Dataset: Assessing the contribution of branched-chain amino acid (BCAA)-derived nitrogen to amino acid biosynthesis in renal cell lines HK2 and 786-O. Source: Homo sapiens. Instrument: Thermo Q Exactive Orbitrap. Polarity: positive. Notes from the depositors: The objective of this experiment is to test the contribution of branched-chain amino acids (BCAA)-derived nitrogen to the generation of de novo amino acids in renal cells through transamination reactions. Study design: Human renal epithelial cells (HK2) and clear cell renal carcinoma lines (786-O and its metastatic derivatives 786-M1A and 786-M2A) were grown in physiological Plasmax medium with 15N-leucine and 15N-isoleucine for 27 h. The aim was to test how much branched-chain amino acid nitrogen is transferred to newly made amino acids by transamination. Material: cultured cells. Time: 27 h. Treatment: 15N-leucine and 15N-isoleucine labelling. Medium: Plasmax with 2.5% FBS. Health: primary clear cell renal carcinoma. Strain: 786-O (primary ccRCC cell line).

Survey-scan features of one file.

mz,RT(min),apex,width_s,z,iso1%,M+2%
394.315,1.49,1.2e6,10,-,-,-
599.377,1.49,1.2e6,9,-,-,-
438.341,1.49,1.0e6,9,-,-,-
623.059,1.49,9.8e5,9,-,-,-
742.534,1.49,9.5e5,13,1,45,-
572.434,1.49,9.4e5,10,-,-,-
227.199,1.49,9.3e5,12,-,-,-
579.033,1.49,9.0e5,5,-,-,-
468.351,1.49,9.0e5,13,-,-,-
673.622,1.49,7.9e5,8,-,-,-
514.393,1.49,7.9e5,9,-,-,-
647.406,1.49,7.4e5,6,-,-,-
644.738,1.49,7.2e5,6,3,127,-
698.463,1.49,7.1e5,8,-,-,-
440.356,1.49,6.9e5,9,-,-,-
602.446,1.49,6.7e5,9,-,-,-
646.434,1.49,6.6e5,8,-,-,-
364.195,1.49,6.4e5,5,-,-,-
660.451,1.49,6.1e5,7,-,-,-
593.088,1.49,5.9e5,8,-,-,-
618.440,1.49,5.9e5,12,-,-,-
359.162,1.49,5.9e5,14,-,-,-
690.458,1.49,5.8e5,13,-,-,-
555.351,1.49,5.7e5,8,-,-,-
652.242,1.49,5.6e5,7,3,165,-
674.425,1.49,5.5e5,9,-,-,-
612.185,1.49,5.5e5,8,-,-,-
681.593,1.49,5.4e5,9,3,117,-
611.958,1.49,5.4e5,8,-,-,-
586.799,1.49,5.3e5,12,-,-,-
708.488,1.49,5.3e5,8,-,-,-
673.421,1.49,5.1e5,6,-,-,-
692.555,1.49,5.1e5,9,-,-,-
422.345,1.49,5.0e5,7,-,-,-
587.385,1.49,5.0e5,10,-,-,-
608.049,1.49,5.0e5,10,-,-,-
422.309,1.49,5.0e5,8,-,-,-
646.471,1.49,4.8e5,10,-,-,-
81.504,1.49,4.8e5,9,-,-,-
378.283,1.49,4.6e5,8,-,-,-
571.528,1.49,4.5e5,7,-,-,-
616.388,1.49,4.5e5,8,-,-,-
350.325,1.49,4.5e5,17,-,-,-
451.312,1.49,4.2e5,9,-,-,-
391.262,1.49,4.1e5,8,-,-,-
692.519,1.49,4.1e5,9,-,-,-
664.817,1.49,3.8e5,6,-,-,-
678.469,1.49,3.5e5,9,-,-,-
344.033,1.51,1.2e6,12,-,-,-
544.368,1.51,1.2e6,10,-,-,-
346.030,1.51,1.2e6,10,-,-,-
600.879,1.51,1.0e6,6,-,-,-
644.905,1.51,1.0e6,9,3,113,-
502.357,1.51,9.4e5,10,-,-,-
593.375,1.51,9.1e5,10,3,78,-
487.079,1.51,8.9e5,9,-,-,-
560.398,1.51,8.8e5,10,-,-,-
389.042,1.51,8.8e5,9,-,-,-
399.161,1.51,8.4e5,8,-,-,-
601.046,1.51,8.1e5,9,-,-,-
624.678,1.51,8.1e5,6,-,-,-
650.435,1.51,8.0e5,9,-,-,-
602.408,1.51,7.9e5,10,-,-,-
484.384,1.51,7.8e5,8,-,-,-
588.393,1.51,7.5e5,12,-,-,-
470.366,1.51,7.2e5,10,-,-,-
528.407,1.51,6.9e5,9,-,-,-
396.330,1.51,6.8e5,8,-,-,-
574.378,1.51,6.3e5,8,-,-,-
578.865,1.51,6.0e5,8,-,-,-
623.226,1.51,5.9e5,10,-,-,-
593.231,1.51,5.8e5,5,-,-,-
676.481,1.51,5.5e5,6,-,-,-
643.405,1.51,5.2e5,8,-,-,-
652.074,1.51,5.0e5,8,-,-,-
378.320,1.51,4.9e5,9,-,-,-
432.067,1.51,3.7e5,6,-,-,-
716.432,1.54,1.2e6,9,2,65,-
379.247,1.54,9.1e5,9,-,-,-
530.282,1.54,9.0e5,16,-,-,-
362.180,1.54,8.9e5,8,-,-,-
389.179,1.54,7.8e5,6,-,-,-
426.341,1.54,6.8e5,13,-,-,-
272.184,1.54,6.8e5,8,-,-,-
689.555,1.54,6.8e5,8,-,-,-
729.522,1.54,6.6e5,16,-,-,-
457.202,1.54,6.4e5,12,-,-,-
382.314,1.54,5.9e5,8,-,-,-
440.280,1.54,5.9e5,12,-,-,-
482.403,1.54,5.5e5,19,-,-,-
352.304,1.54,5.3e5,6,-,-,-
489.077,1.54,5.2e5,6,-,-,-
554.286,1.54,5.2e5,10,-,-,-
657.383,1.54,4.8e5,6,-,-,-
333.262,1.54,4.6e5,8,-,-,-
430.070,1.54,4.5e5,6,-,-,-
254.993,1.54,4.4e5,10,-,-,-
429.038,1.54,4.3e5,6,-,-,-
508.301,1.54,4.1e5,6,-,-,-
486.325,1.56,1.3e6,9,-,-,-
384.258,1.56,1.1e6,10,-,-,-
444.315,1.56,1.1e6,10,-,-,-
446.273,1.56,1.0e6,8,-,-,-
395.241,1.56,9.9e5,12,-,-,-
259.168,1.56,9.8e5,9,-,-,-
323.184,1.56,9.8e5,12,-,-,-
530.351,1.56,9.5e5,8,-,-,-
400.289,1.56,9.5e5,9,-,-,-
380.190,1.56,9.0e5,7,-,-,-
430.278,1.56,8.5e5,9,-,-,-
738.443,1.56,8.1e5,10,2,77,-
255.158,1.56,8.1e5,8,-,-,-
352.268,1.56,7.4e5,10,-,-,-
550.348,1.56,7.3e5,8,-,-,-
525.304,1.56,6.0e5,9,-,-,-
308.242,1.56,5.9e5,10,-,-,-
423.273,1.56,5.5e5,7,-,-,-
544.295,1.56,5.4e5,5,-,-,-
613.357,1.56,5.3e5,10,-,-,-
223.096,1.56,5.3e5,13,-,-,-
618.401,1.56,5.0e5,8,-,-,-
591.343,1.56,5.0e5,8,-,-,-
556.301,1.56,5.0e5,6,-,-,-
462.267,1.56,4.4e5,7,-,-,-
504.299,1.56,4.3e5,10,-,-,-
413.251,1.56,4.1e5,8,-,-,-
277.178,1.56,4.1e5,12,-,-,-
518.258,1.56,3.8e5,9,-,-,-
233.137,1.58,1.3e6,7,-,-,-
161.080,1.58,1.1e6,7,-,-,-
174.991,1.58,1.0e6,16,-,-,-
377.231,1.58,9.7e5,9,-,-,-
508.374,1.58,9.7e5,9,-,-,-
345.183,1.58,9.4e5,23,1,33,-
416.247,1.58,9.0e5,8,-,-,-
386.273,1.58,8.9e5,10,-,-,-
250.164,1.58,7.9e5,8,-,-,-
177.054,1.58,7.9e5,9,-,-,-
421.258,1.58,6.9e5,8,-,-,-
443.270,1.58,6.5e5,9,-,-,-
569.330,1.58,6.3e5,12,-,-,-
331.208,1.58,5.5e5,7,-,-,-
500.268,1.58,5.3e5,7,-,-,-
460.273,1.58,5.2e5,9,-,-,-
209.153,1.58,4.6e5,10,-,-,-
706.382,1.58,3.1e5,5,-,-,-
399.247,1.60,1.1e6,16,2,55,-
207.158,1.60,1.1e6,8,-,-,-
249.132,1.60,1.0e6,8,-,-,-
205.106,1.60,9.6e5,8,-,-,-
239.127,1.60,8.6e5,9,-,-,-
740.461,1.60,8.4e5,14,-,-,-
143.070,1.60,8.3e5,7,-,-,-
163.075,1.60,8.3e5,9,-,-,-
329.152,1.60,7.5e5,17,-,-,-
503.291,1.60,7.1e5,10,-,-,-
618.330,1.60,7.0e5,8,-,-,-
435.234,1.60,6.9e5,12,-,-,-
344.118,1.60,6.3e5,7,-,-,-
291.179,1.60,6.2e5,7,-,-,-
222.133,1.60,6.2e5,9,-,-,-
547.317,1.60,6.1e5,8,2,70,-
459.265,1.60,6.0e5,7,-,-,-
456.242,1.60,5.8e5,5,-,-,-
115.075,1.60,5.7e5,9,-,-,-
101.059,1.60,5.6e5,17,-,-,-
357.234,1.60,5.0e5,7,-,-,-
342.175,1.60,4.9e5,13,-,-,-
662.357,1.60,4.8e5,8,-,-,-
401.261,1.60,4.3e5,7,-,-,-
111.044,1.60,4.2e5,14,-,-,-
295.210,1.60,4.1e5,5,-,-,-
386.200,1.60,4.0e5,13,-,-,-
524.369,1.63,1.3e6,9,1,35,-
294.153,1.63,1.3e6,8,-,-,-
474.290,1.63,1.1e6,12,2,53,-
253.163,1.63,1.1e6,13,-,-,-
480.342,1.63,1.1e6,10,-,-,-
452.275,1.63,8.8e5,9,2,57,-
277.127,1.63,8.3e5,9,-,-,-
266.171,1.63,8.2e5,7,-,-,-
436.353,1.63,6.1e5,9,-,-,-
481.278,1.63,5.9e5,10,-,-,-
342.247,1.63,5.9e5,8,-,-,-
192.137,1.63,5.0e5,9,-,-,-
298.149,1.63,4.9e5,12,-,-,-
309.189,1.63,3.9e5,5,-,-,-
506.358,1.63,3.8e5,5,-,-,-
437.252,1.63,3.7e5,5,-,-,-
466.327,1.65,1.2e6,9,-,-,-
430.263,1.65,7.5e5,9,-,-,-
574.304,1.65,7.4e5,8,-,-,-
299.109,1.65,7.2e5,7,-,-,-
358.242,1.65,6.6e5,9,-,-,-
296.205,1.65,5.9e5,10,-,-,-
270.190,1.65,4.9e5,12,-,-,-
267.143,1.65,4.7e5,14,-,-,-
493.375,1.65,3.0e5,5,-,-,-
155.070,1.67,8.5e5,12,-,-,-
172.132,1.67,7.6e5,12,-,-,-
267.179,1.67,7.1e5,13,-,-,-
328.231,1.67,6.4e5,9,-,-,-
232.190,1.67,5.0e5,10,-,-,-
408.321,1.67,4.7e5,5,-,-,-
258.278,1.67,4.3e5,7,-,-,-
491.358,1.67,4.2e5,5,-,-,-
237.169,1.67,3.7e5,5,-,-,-
290.158,1.67,3.7e5,10,-,-,-
198.184,1.67,3.5e5,7,-,-,-
211.132,1.67,3.4e5,7,-,-,-
193.143,1.69,1.4e6,6,-,-,-
230.174,1.69,1.2e6,6,-,-,-
490.284,1.69,1.0e6,12,-,-,-
371.226,1.69,1.0e6,8,-,-,-
230.247,1.69,7.8e5,6,-,-,-
371.325,1.69,7.3e5,8,-,-,-
226.143,1.69,7.0e5,9,-,-,-
314.216,1.69,7.0e5,9,-,-,-
179.127,1.69,5.6e5,8,-,-,-
266.159,1.69,4.9e5,14,-,-,-
622.361,1.69,4.4e5,10,-,-,-
109.101,1.69,4.3e5,8,-,-,-
136.112,1.69,3.6e5,48,-,-,-
297.190,1.69,3.5e5,10,-,-,-
117.069,1.69,3.0e5,19,-,-,-
710.413,1.69,3.0e5,5,-,-,-
365.276,1.71,1.0e6,6,-,-,-
486.252,1.71,9.7e5,8,-,-,-
367.195,1.71,9.7e5,5,-,-,-
225.122,1.71,8.5e5,9,-,-,-
240.142,1.71,8.1e5,12,-,-,-
534.310,1.71,7.0e5,13,-,-,-
416.335,1.71,6.9e5,5,-,-,-
240.231,1.71,6.6e5,5,-,-,-
183.101,1.71,6.5e5,14,-,-,-
288.179,1.71,6.5e5,10,-,-,-
340.231,1.71,5.8e5,7,-,-,-
165.112,1.71,5.7e5,5,-,-,-
453.342,1.71,5.0e5,7,-,-,-
578.335,1.71,5.0e5,14,-,-,-
488.268,1.71,4.0e5,13,-,-,-
256.153,1.71,2.9e5,12,-,-,-
340.195,1.73,1.3e6,7,-,-,-
323.169,1.73,1.3e6,7,-,-,-
416.211,1.73,1.2e6,6,-,-,-
297.153,1.73,1.1e6,8,-,-,-
442.226,1.73,9.5e5,10,-,-,-
460.237,1.73,8.1e5,12,-,-,-
398.200,1.73,7.7e5,8,-,-,-
177.111,1.73,6.8e5,10,-,-,-
198.148,1.73,6.4e5,5,-,-,-
139.017,1.73,5.8e5,13,-,-,-
351.199,1.73,5.7e5,5,-,-,-
330.211,1.73,5.4e5,7,-,-,-
216.159,1.73,4.7e5,8,-,-,-
504.263,1.73,4.6e5,10,-,-,-
209.138,1.73,4.6e5,9,-,-,-
167.106,1.73,4.3e5,16,-,-,-
400.216,1.73,4.2e5,10,-,-,-
356.190,1.73,4.1e5,5,-,-,-
341.179,1.73,3.4e5,7,-,-,-
432.243,1.73,3.2e5,5,-,-,-
227.127,1.73,3.0e5,8,-,-,-
276.179,1.73,2.9e5,6,-,-,-
169.085,1.73,2.6e5,10,-,-,-
286.164,1.73,2.3e5,6,-,-,-
191.091,1.75,1.4e6,6,-,-,-
279.143,1.75,1.3e6,7,-,-,-
264.143,1.75,1.1e6,6,-,-,-
188.127,1.75,1.1e6,6,-,-,-
261.131,1.75,9.8e5,13,-,-,-
226.128,1.75,9.6e5,5,-,-,-
261.120,1.75,9.3e5,9,-,-,-
212.148,1.75,9.3e5,5,-,-,-
133.085,1.75,9.2e5,8,-,-,-
296.169,1.75,8.6e5,7,-,-,-
214.154,1.75,7.9e5,6,-,-,-
210.109,1.75,7.7e5,5,-,-,-
284.133,1.75,7.7e5,5,-,-,-
275.109,1.75,7.6e5,4,-,-,-
272.257,1.75,6.6e5,9,-,-,-
142.122,1.75,6.3e5,6,-,-,-
229.154,1.75,5.6e5,4,-,-,-
286.125,1.75,5.6e5,5,-,-,-
259.175,1.75,5.5e5,4,-,-,-
241.104,1.75,5.3e5,5,-,-,-
260.184,1.75,5.0e5,10,-,-,-
228.122,1.75,4.7e5,10,-,-,-
354.174,1.75,4.7e5,6,-,-,-
246.133,1.75,4.6e5,8,-,-,-
298.185,1.75,4.6e5,5,-,-,-
231.133,1.75,4.5e5,6,-,-,-
274.164,1.75,4.4e5,16,-,-,-
254.122,1.75,4.1e5,12,-,-,-
184.169,1.75,3.9e5,6,-,-,-
247.165,1.75,3.9e5,5,-,-,-
89.059,1.75,3.8e5,8,-,-,-
272.148,1.75,3.7e5,5,-,-,-
276.143,1.75,3.6e5,6,-,-,-
338.179,1.75,3.6e5,9,-,-,-
217.117,1.75,3.4e5,12,-,-,-
312.164,1.75,3.3e5,6,-,-,-
202.154,1.75,3.2e5,5,-,-,-
216.122,1.75,3.0e5,32,-,-,-
234.133,1.75,2.9e5,27,-,-,-
153.090,1.75,2.9e5,15,-,-,-
304.211,1.75,2.4e5,12,-,-,-
257.148,1.75,2.2e5,13,-,-,-
184.090,1.77,1.3e6,6,-,-,-
316.135,1.77,1.1e6,8,-,-,-
207.078,1.77,1.1e6,6,-,-,-
186.112,1.77,1.0e6,18,-,-,-
109.058,1.77,7.3e5,6,-,-,-
231.083,1.77,6.9e5,6,-,-,-
205.063,1.77,6.5e5,6,-,-,-
174.112,1.77,5.6e5,10,-,-,-
167.086,1.77,5.1e5,6,-,-,-
270.989,1.77,4.8e5,26,-,-,-
323.009,1.77,4.3e5,5,-,-,-
225.132,1.77,4.1e5,5,-,-,-
297.025,1.77,3.7e5,10,-,-,-
258.132,1.77,3.5e5,13,-,-,-
229.060,1.77,3.4e5,5,-,-,-
156.101,1.77,3.4e5,9,-,-,-
260.148,1.77,3.3e5,13,-,-,-
196.096,1.77,2.7e5,23,-,-,-
319.135,1.77,2.7e5,5,-,-,-
331.232,1.80,1.2e6,8,-,-,-
100.075,1.80,6.5e5,36,-,-,-
194.117,1.80,5.9e5,18,-,-,-
232.060,1.80,4.6e5,7,-,-,-
108.977,1.80,2.7e5,12,-,-,-
139.017,1.82,1.1e6,5,-,-,-
271.073,1.82,5.8e5,8,-,-,-
227.174,1.82,4.4e5,26,-,-,-
97.991,1.82,4.1e5,19,-,-,-
123.040,1.82,2.9e5,18,-,-,-
116.070,1.82,2.5e5,30,-,-,-
355.062,1.82,2.0e5,9,-,-,-
126.091,1.82,1.8e5,23,-,-,-
86.060,1.84,7.4e5,35,-,-,-
435.212,1.84,4.9e5,37,-,-,-
193.094,1.84,4.1e5,14,-,-,-
326.173,1.84,3.2e5,6,-,-,-
146.026,1.84,3.0e5,6,-,-,-
311.178,1.86,8.4e5,32,-,-,-
160.096,1.86,6.6e5,9,-,-,-
259.071,1.86,6.1e5,10,-,-,-
213.090,1.86,5.9e5,6,-,-,-
184.096,1.86,5.4e5,9,-,-,-
234.019,1.86,5.3e5,8,-,-,-
324.090,1.86,4.6e5,8,-,-,-
437.154,1.86,4.5e5,6,-,-,-
244.117,1.86,4.4e5,12,-,-,-
453.186,1.86,4.0e5,8,-,-,-
221.115,1.86,3.3e5,5,-,-,-
305.123,1.86,3.3e5,6,-,-,-
258.073,1.86,3.2e5,9,-,-,-
127.086,1.86,2.9e5,28,-,-,-
429.132,1.86,2.9e5,8,-,-,-
142.086,1.86,2.7e5,10,-,-,-
191.163,1.86,2.6e5,111,-,-,-
232.117,1.86,2.4e5,23,-,-,-
363.176,1.86,2.2e5,22,-,-,-
125.107,1.86,2.1e5,24,-,-,-
202.179,1.86,2.1e5,14,-,-,-
226.106,1.86,1.5e5,12,-,-,-
209.153,1.86,1.3e5,7,-,-,-
250.050,1.88,1.1e6,19,-,-,-
157.169,1.88,7.4e5,41,-,-,-
125.070,1.88,3.5e5,12,-,-,-
149.117,1.88,3.0e5,275,-,-,-
367.334,1.88,2.7e5,15,-,-,-
146.165,1.88,2.5e5,15,-,-,-
90.091,1.88,2.2e5,20,-,-,-
345.085,1.88,2.1e5,8,-,-,-
320.242,1.88,2.1e5,47,-,-,-
443.321,1.88,1.5e5,9,-,-,-
139.050,1.90,5.7e5,9,-,-,-
121.039,1.90,4.8e5,7,-,-,-
245.094,1.90,3.7e5,8,-,-,-
386.376,1.90,2.9e5,14,-,-,-
187.057,1.90,2.7e5,12,-,-,-
128.070,1.90,2.6e5,18,-,-,-
315.158,1.90,2.5e5,14,-,-,-
306.122,1.90,2.3e5,9,-,-,-
276.179,1.90,2.3e5,9,-,-,-
407.150,1.90,1.7e5,7,-,-,-
432.067,1.90,1.3e5,20,-,-,-
105.074,1.92,4.3e5,29,-,-,-
212.084,1.92,3.6e5,12,-,-,-
165.075,1.92,2.9e5,9,-,-,-
182.102,1.92,2.8e5,8,-,-,-
202.921,1.92,1.8e5,22,-,-,-
88.112,1.92,1.6e5,6,-,-,-
132.101,1.92,1.3e5,24,-,-,-
180.044,1.95,3.0e5,22,-,-,-
454.291,1.95,1.8e5,23,-,-,-
429.238,1.95,1.3e5,10,-,-,-
112.120,1.95,1.1e5,9,-,-,-
